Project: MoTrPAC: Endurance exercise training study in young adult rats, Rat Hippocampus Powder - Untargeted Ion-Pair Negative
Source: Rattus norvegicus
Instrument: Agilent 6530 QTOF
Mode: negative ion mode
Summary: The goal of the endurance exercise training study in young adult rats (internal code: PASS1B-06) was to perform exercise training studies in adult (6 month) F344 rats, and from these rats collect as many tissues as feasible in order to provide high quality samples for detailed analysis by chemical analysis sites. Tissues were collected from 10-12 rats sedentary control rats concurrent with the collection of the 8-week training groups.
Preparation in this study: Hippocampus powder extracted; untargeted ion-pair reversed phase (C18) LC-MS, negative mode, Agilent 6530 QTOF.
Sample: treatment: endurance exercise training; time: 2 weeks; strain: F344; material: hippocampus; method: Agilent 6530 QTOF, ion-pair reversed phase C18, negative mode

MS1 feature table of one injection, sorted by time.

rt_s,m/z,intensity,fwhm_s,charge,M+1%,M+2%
434,638.024,3.7e3,11,1,30,-
434,1012.629,3.5e3,8,2,97,-
434,982.151,3.5e3,10,1,38,-
434,612.070,3.4e3,8,2,53,-
434,954.614,3.0e3,8,2,71,-
434,1064.626,2.2e3,8,2,95,-
434,826.105,1.8e3,7,-,-,-
434,655.993,1.7e3,11,-,-,-
434,603.049,1.7e3,10,-,-,-
434,748.082,1.3e3,11,-,-,-
434,577.035,1.1e3,9,-,-,-
434,600.072,1.1e3,5,-,-,-
434,196.028,1.1e3,5,-,-,-
434,657.995,1.0e3,9,-,-,-
435,952.139,2.5e3,7,1,34,-
435,802.057,1.5e3,8,-,-,-
435,660.010,1.2e3,10,-,-,-
436,804.046,2.3e3,12,-,-,-
436,880.033,1.9e3,12,-,-,-
436,802.020,1.4e3,12,-,-,-
436,766.086,1.3e3,11,-,-,-
436,803.023,1.2e3,10,-,-,-
436,800.025,1.2e3,14,-,-,-
436,119.948,1.1e3,15,-,-,-
437,726.041,2.4e3,11,-,-,-
437,1177.664,1.2e3,5,-,-,-
438,508.107,2.1e3,7,-,-,-
438,1064.071,1.5e3,7,1,71,-
438,358.947,1.4e3,16,-,-,-
438,1062.017,1.0e3,56,-,-,-
439,259.022,3.2e3,8,-,-,-
439,1029.114,2.4e3,7,1,32,-
439,404.047,2.1e3,15,-,-,-
439,1127.091,2.0e3,7,1,41,-
439,1105.111,1.9e3,8,1,66,-
439,407.022,1.5e3,6,-,-,-
439,960.077,1.3e3,5,-,-,-
439,1062.030,1.1e3,10,-,-,-
440,629.126,1.8e3,6,-,-,-
440,1023.099,1.7e3,8,-,-,-
440,420.018,1.6e3,10,-,-,-
440,966.100,1.5e3,12,-,-,-
440,344.024,1.3e3,13,-,-,-
441,604.055,3.3e3,8,1,19,-
441,519.051,2.9e3,8,1,33,-
441,724.011,1.2e3,6,-,-,-
441,586.997,1.1e3,7,-,-,-
442,645.096,4.5e3,7,1,39,-
442,566.105,1.6e3,7,-,-,-
443,667.078,2.0e3,9,-,-,-
443,426.029,1.8e3,14,-,-,-
443,502.014,1.8e3,7,-,-,-
443,508.032,1.7e3,12,-,-,-
443,498.984,1.5e3,24,-,-,-
443,173.010,1.2e3,19,-,-,-
443,949.089,1.0e3,8,-,-,-
444,422.998,2.6e3,12,-,-,-
445,527.011,1.7e3,10,-,-,-
445,480.985,1.6e3,7,-,-,-
445,145.014,1.1e3,8,-,-,-
446,1051.946,2.4e3,32,-,-,-
446,387.023,1.6e3,11,-,-,-
446,580.985,1.5e3,28,-,-,-
446,700.115,1.2e3,7,-,-,-
447,116.929,4.2e3,26,-,-,-
448,87.009,1.2e3,19,-,-,-
449,132.924,2.1e3,15,-,-,-
449,552.063,1.8e3,10,-,-,-
450,502.996,1.8e3,11,-,-,-
450,914.102,1.2e3,15,-,-,-
450,608.981,1.1e3,9,-,-,-
450,534.974,1.1e3,9,-,-,-
451,711.027,2.1e3,6,-,-,-
451,187.982,1.7e3,9,-,-,-
451,425.003,1.1e3,10,-,-,-
451,524.984,1.0e3,8,-,-,-
451,892.120,1.0e3,12,-,-,-
452,481.010,4.3e3,9,1,19,-
452,281.082,2.7e3,7,-,-,-
452,497.004,2.2e3,15,-,-,-
452,600.974,2.1e3,11,-,-,-
452,601.107,1.9e3,7,-,-,-
452,1024.006,1.6e3,5,-,-,-
452,408.985,1.6e3,14,-,-,-
452,103.004,1.5e3,10,-,-,-
452,484.083,1.5e3,10,-,-,-
452,572.092,1.3e3,7,-,-,-
452,234.976,1.2e3,19,-,-,-
452,413.080,1.1e3,5,-,-,-
453,459.031,3.5e3,8,-,-,-
453,350.110,3.1e3,8,-,-,-
453,490.988,2.5e3,17,-,-,-
453,580.126,2.1e3,7,1,23,-
453,572.990,2.1e3,18,-,-,-
453,578.997,1.8e3,10,-,-,-
453,550.113,1.8e3,6,-,-,-
453,320.092,1.5e3,6,-,-,-
453,342.075,1.3e3,4,-,-,-
453,654.989,1.3e3,13,-,-,-
453,536.093,1.1e3,11,-,-,-
454,602.110,1.3e3,6,-,-,-
454,466.183,1.1e3,10,-,-,-
454,119.036,1.0e3,26,-,-,-
455,432.112,1.6e3,10,-,-,-
455,584.995,1.3e3,9,-,-,-
455,608.997,1.2e3,9,-,-,-
456,489.042,2.3e3,14,-,-,-
456,473.033,1.6e3,6,-,-,-
456,1037.932,1.6e3,51,-,-,-
456,141.017,1.4e3,18,-,-,-
456,99.926,1.2e3,30,-,-,-
456,532.998,1.2e3,21,-,-,-
457,221.031,2.1e3,5,-,-,-
457,115.921,1.3e3,11,-,-,-
457,456.996,1.3e3,19,-,-,-
457,346.296,1.2e3,46,-,-,-
458,511.022,2.5e3,14,-,-,-
458,374.993,1.5e3,13,-,-,-
458,340.996,1.3e3,12,-,-,-
458,474.963,9.9e2,18,-,-,-
459,463.012,2.8e3,27,-,-,-
459,503.042,1.7e3,5,-,-,-
459,296.184,1.7e3,12,-,-,-
459,390.141,1.3e3,12,-,-,-
459,604.969,1.1e3,4,-,-,-
459,516.956,1.1e3,10,-,-,-
460,505.001,3.0e3,13,-,-,-
460,59.015,2.4e3,17,-,-,-
460,536.176,1.3e3,8,-,-,-
460,306.047,1.1e3,4,-,-,-
461,630.100,1.9e3,4,-,-,-
461,577.018,1.6e3,8,-,-,-
461,387.027,1.2e3,16,-,-,-
461,372.171,1.1e3,20,-,-,-
461,545.013,1.1e3,29,-,-,-
461,644.099,1.0e3,5,-,-,-
462,608.116,4.4e3,6,-,-,-
462,779.185,2.3e3,5,-,-,-
462,381.009,2.1e3,15,-,-,-
462,726.103,2.1e3,6,-,-,-
462,622.117,2.0e3,6,-,-,-
462,217.004,1.7e3,28,-,-,-
462,555.035,1.6e3,11,-,-,-
462,565.004,1.5e3,9,-,-,-
462,685.151,1.5e3,6,-,-,-
462,454.174,1.5e3,18,-,-,-
462,748.081,1.4e3,5,-,-,-
462,580.051,1.3e3,6,-,-,-
462,500.004,1.3e3,6,-,-,-
462,119.947,1.2e3,12,-,-,-
462,956.984,1.1e3,14,-,-,-
462,571.030,1.0e3,9,-,-,-
463,682.135,3.4e3,7,-,-,-
463,498.053,3.2e3,8,-,-,-
463,478.024,3.0e3,7,-,-,-
463,476.068,3.0e3,7,1,33,-
463,463.075,2.3e3,6,-,-,-
463,564.085,2.3e3,6,-,-,-
463,214.182,2.2e3,17,-,-,-
463,602.999,2.2e3,15,-,-,-
463,498.981,1.6e3,7,-,-,-
463,511.226,1.5e3,7,-,-,-
463,628.999,1.4e3,7,-,-,-
463,522.970,1.3e3,18,-,-,-
463,684.136,1.2e3,8,-,-,-
463,676.075,1.1e3,4,-,-,-
463,1002.091,1.0e3,6,-,-,-
463,667.001,9.9e2,9,-,-,-
464,585.044,4.3e3,7,1,33,-
464,682.089,3.7e3,7,-,-,-
464,303.033,2.7e3,9,-,-,-
464,986.131,1.7e3,9,-,-,-
464,578.193,1.6e3,7,-,-,-
464,609.016,1.5e3,10,-,-,-
464,1052.949,1.3e3,35,-,-,-
464,651.033,1.2e3,8,-,-,-
464,966.001,1.1e3,17,-,-,-
464,726.986,1.1e3,6,-,-,-
464,817.128,1.1e3,4,-,-,-
464,478.945,1.0e3,6,-,-,-
465,607.024,2.9e3,7,-,-,-
465,438.993,2.9e3,10,-,-,-
465,527.012,2.6e3,9,-,-,-
465,982.019,2.1e3,59,-,-,-
465,867.050,2.0e3,7,1,42,-
465,563.061,1.9e3,9,-,-,-
465,639.000,1.7e3,9,-,-,-
465,889.037,1.7e3,5,-,-,-
465,563.012,1.6e3,7,-,-,-
465,920.136,1.6e3,7,-,-,-
465,496.193,1.4e3,8,-,-,-
465,629.054,1.2e3,5,-,-,-
465,801.062,1.1e3,6,-,-,-
465,407.020,1.1e3,6,-,-,-
465,601.005,1.1e3,9,-,-,-
465,306.074,9.9e2,20,-,-,-
466,363.007,4.0e3,9,-,-,-
466,541.033,3.7e3,7,-,-,-
466,445.009,2.8e3,10,-,-,-
466,1040.039,2.4e3,74,1,44,-
466,520.997,2.3e3,14,-,-,-
466,423.017,2.1e3,8,-,-,-
466,823.042,1.8e3,6,-,-,-
466,447.025,1.4e3,4,-,-,-
466,356.992,1.4e3,13,-,-,-
466,344.001,1.3e3,7,-,-,-
466,467.051,1.3e3,13,-,-,-
466,584.995,1.2e3,5,-,-,-
467,451.002,3.4e3,8,-,-,-
467,548.095,3.1e3,8,1,24,-
467,570.077,2.2e3,6,-,-,-
467,358.945,1.8e3,10,-,-,-
467,96.970,1.8e3,13,-,-,-
467,168.991,1.4e3,10,-,-,-
467,617.016,1.1e3,7,-,-,-
468,429.020,4.3e3,7,-,-,-
468,268.916,2.3e3,13,-,-,-
468,711.027,1.6e3,7,-,-,-
468,733.012,1.4e3,5,-,-,-
468,417.011,1.3e3,17,-,-,-
468,642.978,1.3e3,4,-,-,-
468,472.983,1.2e3,6,-,-,-
468,276.941,1.0e3,33,-,-,-
469,338.989,1.2e3,9,-,-,-
471,983.994,2.8e3,17,-,-,-
471,797.019,2.0e3,7,-,-,-
471,865.068,1.2e3,5,-,-,-
471,385.050,1.1e3,11,-,-,-
471,989.002,1.1e3,6,-,-,-
472,702.134,2.4e3,4,-,-,-
472,775.037,2.0e3,7,1,60,-
472,599.986,1.9e3,7,-,-,-
472,627.066,1.6e3,7,-,-,-
472,1121.057,1.4e3,4,1,71,-
472,945.040,1.3e3,7,-,-,-
472,876.990,1.2e3,7,-,-,-
472,575.029,1.2e3,6,-,-,-
472,376.119,1.2e3,25,-,-,-
473,503.000,2.7e3,7,-,-,-
473,471.039,2.7e3,6,-,-,-
473,685.013,2.4e3,8,-,-,-
473,1113.041,1.8e3,9,-,-,-
473,442.985,1.3e3,7,-,-,-
473,525.044,1.2e3,6,-,-,-
473,549.998,1.2e3,6,-,-,-
473,1143.035,1.1e3,8,-,-,-
473,528.017,1.0e3,6,-,-,-
474,861.025,4.6e3,7,1,38,29
474,951.058,3.7e3,7,1,41,-
474,405.031,3.1e3,7,-,-,-
474,429.989,3.0e3,7,-,-,-
474,1185.058,3.0e3,6,1,43,-
474,1163.079,2.5e3,6,1,39,-
474,767.021,2.4e3,6,-,-,-
474,524.981,2.0e3,6,1,42,-
474,536.989,1.7e3,6,-,-,-
474,465.023,1.4e3,6,-,-,-
474,1135.019,1.4e3,4,-,-,-
474,769.991,1.4e3,13,-,-,-
474,482.997,1.2e3,9,-,-,-
474,1091.054,1.1e3,9,-,-,-
474,630.113,1.1e3,6,-,-,-
474,899.060,1.0e3,7,-,-,-
475,691.027,4.1e3,6,-,-,-
475,1031.028,2.9e3,6,-,-,-
475,553.045,2.8e3,7,-,-,-
475,1009.046,2.6e3,6,1,44,-
475,1100.044,2.2e3,8,-,-,-
475,509.016,2.2e3,7,-,-,-
475,748.008,1.8e3,7,-,-,-
475,700.155,1.5e3,6,-,-,-
475,486.966,1.4e3,5,-,-,-
475,939.990,1.3e3,8,-,-,-
475,547.023,1.3e3,6,-,-,-
475,946.004,1.3e3,5,-,-,-
475,768.969,1.2e3,4,-,-,-
475,511.989,1.2e3,10,-,-,-
475,854.998,1.2e3,9,-,-,-
475,1094.024,1.2e3,6,-,-,-
475,832.984,1.1e3,5,-,-,-
475,612.986,1.1e3,7,-,-,-
475,1037.052,1.1e3,9,-,-,-
475,627.020,1.1e3,8,-,-,-
475,921.044,1.1e3,5,-,-,-
475,440.966,9.9e2,7,-,-,-
476,427.014,3.2e3,7,-,-,-
476,789.005,2.4e3,7,-,-,-
476,706.991,2.0e3,6,-,-,-
476,1116.002,1.5e3,7,-,-,-
479,1078.049,4.0e3,4,-,-,-
479,1041.056,3.2e3,3,-,-,-
479,1039.992,2.5e3,7,-,-,-
479,1063.035,1.8e3,3,-,-,-
479,422.974,1.1e3,7,-,-,-
480,1049.096,4.4e3,6,-,-,-
480,1071.077,3.2e3,4,1,53,-
480,422.934,2.7e3,5,-,-,-
480,1093.059,2.7e3,6,-,-,-
480,1019.077,2.5e3,5,-,-,-
480,481.986,1.5e3,6,-,-,-
480,1163.029,1.3e3,7,-,-,-
480,268.904,1.2e3,7,-,-,-
480,970.080,1.0e3,6,-,-,-
481,517.013,4.8e3,6,1,18,-
481,607.042,4.6e3,7,1,28,-
481,1087.046,2.5e3,6,-,-,-
481,1124.037,2.5e3,6,-,-,-
481,782.082,2.4e3,6,1,39,-
481,802.009,1.6e3,7,-,-,-
481,448.009,1.5e3,6,-,-,-
481,434.052,1.5e3,7,-,-,-
481,739.016,1.5e3,8,-,-,-
481,526.987,1.1e3,6,-,-,-
481,1069.086,1.1e3,6,-,-,-
481,1193.056,1.1e3,9,-,-,-
481,592.041,1.0e3,5,-,-,-
482,532.022,3.1e3,6,1,25,-
482,1076.590,2.9e3,5,2,74,-
482,461.955,2.4e3,6,-,-,-
482,913.565,2.1e3,5,2,68,-
482,1154.056,1.7e3,5,-,-,-
482,1087.580,1.6e3,5,-,-,-
482,906.060,1.5e3,4,-,-,-
482,1178.046,1.4e3,7,-,-,-
482,891.585,1.4e3,4,-,-,-
482,845.026,1.3e3,5,-,-,-
482,369.005,1.3e3,6,-,-,-
482,1058.593,1.1e3,4,-,-,-
482,453.978,1.1e3,5,-,-,-
483,1080.608,4.4e3,4,1,52,-
483,1073.610,4.3e3,5,-,-,-
483,1084.095,4.1e3,5,2,80,-
483,1091.600,3.5e3,5,2,84,-
483,769.036,3.3e3,6,-,-,-
483,899.090,3.2e3,4,2,65,-
483,1065.599,2.8e3,5,2,114,-
483,921.070,2.4e3,5,2,95,-
483,902.575,2.3e3,6,-,-,-
483,1088.606,2.1e3,4,-,-,-
483,797.092,2.1e3,5,-,-,-
483,446.944,2.0e3,7,-,-,-
483,1106.074,1.6e3,4,2,84,-
483,917.582,1.4e3,5,-,-,-
483,854.006,1.3e3,7,-,-,-
483,1098.572,1.0e3,4,-,-,-
484,910.080,3.8e3,5,2,86,-
484,1139.048,2.8e3,5,-,-,-
484,749.058,2.7e3,5,-,-,-
484,763.026,2.7e3,6,-,-,-
484,811.002,2.7e3,6,-,-,-
484,833.018,2.4e3,6,-,-,-
484,1102.595,1.9e3,4,1,75,-
484,851.996,1.7e3,8,-,-,-
484,895.066,1.6e3,6,-,-,-
484,867.006,1.5e3,6,-,-,-
484,623.053,1.5e3,6,-,-,-
484,531.978,1.3e3,6,-,-,-
484,577.034,1.2e3,7,-,-,-
484,433.000,1.1e3,6,-,-,-
484,932.062,1.0e3,4,-,-,-
484,791.014,1.0e3,5,-,-,-
486,718.075,1.6e3,11,-,-,-
487,763.061,2.2e3,3,-,-,-
487,826.052,2.1e3,4,-,-,-
487,917.051,1.5e3,6,-,-,-
487,902.037,1.5e3,13,-,-,-
487,323.028,1.5e3,4,-,-,-
487,1196.082,1.4e3,6,-,-,-
487,854.048,1.4e3,4,-,-,-
487,839.038,1.4e3,6,-,-,-
487,845.063,1.4e3,5,-,-,-
487,911.027,1.2e3,6,-,-,-
487,548.037,1.1e3,4,-,-,-
487,1049.140,1.1e3,4,-,-,-
487,770.070,1.1e3,4,-,-,-
487,482.007,1.0e3,7,-,-,-
488,1084.116,1.4e3,5,-,-,-
488,684.063,1.3e3,8,-,-,-
488,1069.106,1.2e3,7,-,-,-
489,721.056,2.7e3,7,-,-,-
489,699.072,2.6e3,7,-,-,-
489,706.045,1.1e3,7,-,-,-
489,1091.093,1.1e3,12,-,-,-
490,743.038,1.1e3,6,-,-,-
491,984.995,1.2e3,22,-,-,-
492,381.009,1.0e3,12,-,-,-
493,463.010,2.0e3,21,-,-,-
493,507.973,1.1e3,15,-,-,-
494,1051.946,1.1e3,23,1,74,-
498,505.001,1.4e3,15,-,-,-
499,134.047,1.2e3,6,-,-,-
499,249.008,1.0e3,7,-,-,-
501,434.072,2.7e3,6,-,-,-
502,643.251,1.1e3,8,-,-,-
504,116.928,1.6e3,9,-,-,-
504,658.261,1.4e3,11,-,-,-
504,161.914,1.1e3,5,-,-,-
505,130.945,2.3e3,10,-,-,-
505,587.004,1.3e3,20,-,-,-
506,422.998,1.2e3,21,-,-,-
